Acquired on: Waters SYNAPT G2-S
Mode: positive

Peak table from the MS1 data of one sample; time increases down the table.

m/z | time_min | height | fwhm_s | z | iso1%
205.158 | 6.25 | 5.7e3 | 16 | - | -
288.158 | 6.31 | 1.3e5 | 21 | 1 | 19
358.257 | 6.31 | 1.1e5 | 17 | 1 | 19
563.242 | 6.31 | 8.0e4 | 12 | 1 | 28
281.134 | 6.31 | 7.4e4 | 17 | - | -
285.180 | 6.31 | 2.9e4 | 17 | - | -
365.118 | 6.31 | 2.9e4 | 17 | - | -
486.170 | 6.31 | 2.2e4 | 33 | 1 | 28
535.247 | 6.31 | 2.1e4 | 17 | 1 | 28
307.161 | 6.31 | 2.1e4 | 17 | - | -
121.101 | 6.31 | 1.6e4 | 17 | - | -
310.140 | 6.31 | 1.4e4 | 29 | - | -
491.264 | 6.31 | 9.9e3 | 17 | - | -
299.199 | 6.31 | 8.8e3 | 42 | - | -
165.091 | 6.31 | 8.5e3 | 26 | - | -
203.069 | 6.31 | 8.2e3 | 21 | - | -
221.153 | 6.31 | 6.7e3 | 54 | - | -
354.225 | 6.31 | 6.4e3 | 34 | - | -
300.215 | 6.37 | 1.0e6 | 16 | 1 | 15
412.282 | 6.37 | 5.2e5 | 16 | - | -
430.292 | 6.37 | 3.1e5 | 24 | - | -
274.142 | 6.37 | 2.4e5 | 12 | - | -
398.251 | 6.37 | 6.5e4 | 16 | - | -
337.251 | 6.37 | 6.4e4 | 16 | - | -
249.184 | 6.37 | 2.7e4 | 16 | - | -
290.140 | 6.37 | 2.5e4 | 38 | - | -
505.237 | 6.37 | 1.3e4 | 21 | - | -
253.194 | 6.37 | 1.2e4 | 24 | - | -
237.109 | 6.37 | 1.2e4 | 21 | - | -
325.196 | 6.37 | 1.1e4 | 16 | - | -
265.140 | 6.37 | 8.4e3 | 16 | - | -
139.112 | 6.37 | 6.9e3 | 21 | - | -
289.216 | 6.37 | 6.2e3 | 16 | - | -
326.195 | 6.46 | 8.9e4 | 17 | - | -
336.215 | 6.46 | 8.1e4 | 17 | - | -
293.135 | 6.46 | 6.5e4 | 17 | - | -
749.393 | 6.46 | 3.7e4 | 17 | 1 | 45
367.134 | 6.46 | 2.5e4 | 22 | 1 | 18
485.232 | 6.46 | 2.0e4 | 17 | - | -
476.188 | 6.46 | 1.9e4 | 17 | - | -
237.147 | 6.46 | 1.4e4 | 21 | - | -
533.232 | 6.46 | 1.3e4 | 21 | 1 | 30
181.085 | 6.46 | 1.2e4 | 24 | - | -
249.109 | 6.46 | 1.0e4 | 17 | - | -
191.106 | 6.46 | 1.0e4 | 29 | - | -
277.140 | 6.46 | 8.7e3 | 26 | - | -
351.213 | 6.46 | 7.3e3 | 17 | - | -
320.134 | 6.46 | 7.2e3 | 29 | - | -
235.168 | 6.46 | 7.0e3 | 46 | - | -
305.171 | 6.46 | 6.8e3 | 17 | - | -
303.169 | 6.46 | 6.3e3 | 21 | - | -
441.170 | 6.46 | 6.2e3 | 17 | - | -
217.158 | 6.46 | 6.0e3 | 21 | - | -
147.079 | 6.46 | 6.0e3 | 38 | - | -
393.222 | 6.46 | 5.9e3 | 71 | - | -
317.209 | 6.46 | 5.5e3 | 38 | - | -
356.241 | 6.52 | 1.5e5 | 17 | 1 | 19
435.196 | 6.52 | 1.2e5 | 17 | 1 | 21
403.228 | 6.52 | 4.6e4 | 14 | - | -
201.163 | 6.52 | 4.5e4 | 17 | - | -
453.207 | 6.52 | 3.3e4 | 22 | - | -
453.170 | 6.52 | 3.0e4 | 14 | - | -
413.176 | 6.52 | 2.9e4 | 17 | 1 | 23
219.174 | 6.52 | 2.4e4 | 17 | - | -
237.184 | 6.52 | 2.3e4 | 12 | - | -
400.268 | 6.52 | 1.8e4 | 17 | - | -
447.233 | 6.52 | 1.4e4 | 29 | 1 | 27
593.327 | 6.52 | 1.2e4 | 34 | - | -
199.021 | 6.52 | 1.2e4 | 21 | - | -
395.203 | 6.52 | 1.2e4 | 17 | - | -
145.101 | 6.52 | 1.2e4 | 42 | - | -
159.117 | 6.52 | 1.0e4 | 67 | - | -
337.161 | 6.52 | 9.8e3 | 12 | - | -
377.193 | 6.52 | 9.2e3 | 21 | - | -
259.167 | 6.52 | 8.6e3 | 17 | - | -
503.222 | 6.52 | 8.3e3 | 38 | - | -
360.182 | 6.52 | 7.0e3 | 33 | - | -
287.199 | 6.52 | 6.6e3 | 17 | - | -
549.263 | 6.52 | 6.0e3 | 26 | - | -
401.302 | 6.52 | 5.7e3 | 26 | - | -
312.215 | 6.60 | 6.9e5 | 17 | - | -
353.245 | 6.60 | 5.2e4 | 17 | - | -
371.256 | 6.60 | 2.6e4 | 17 | - | -
253.142 | 6.60 | 2.4e4 | 21 | - | -
490.204 | 6.60 | 2.1e4 | 42 | - | -
389.266 | 6.60 | 1.9e4 | 22 | - | -
314.174 | 6.60 | 1.1e4 | 50 | - | -
465.245 | 6.60 | 1.1e4 | 26 | - | -
314.231 | 6.66 | 6.2e5 | 17 | 1 | 16
360.272 | 6.66 | 9.0e4 | 37 | - | -
451.191 | 6.66 | 4.1e4 | 16 | 1 | 24
437.211 | 6.66 | 3.1e4 | 17 | 1 | 23
255.158 | 6.66 | 2.1e4 | 17 | - | -
233.116 | 6.66 | 1.4e4 | 29 | - | -
344.242 | 6.66 | 1.4e4 | 17 | - | -
251.125 | 6.66 | 1.3e4 | 17 | - | -
279.157 | 6.66 | 1.2e4 | 26 | - | -
439.191 | 6.66 | 1.0e4 | 38 | 1 | 24
326.231 | 6.66 | 8.0e3 | 16 | - | -
163.075 | 6.66 | 7.7e3 | 17 | - | -
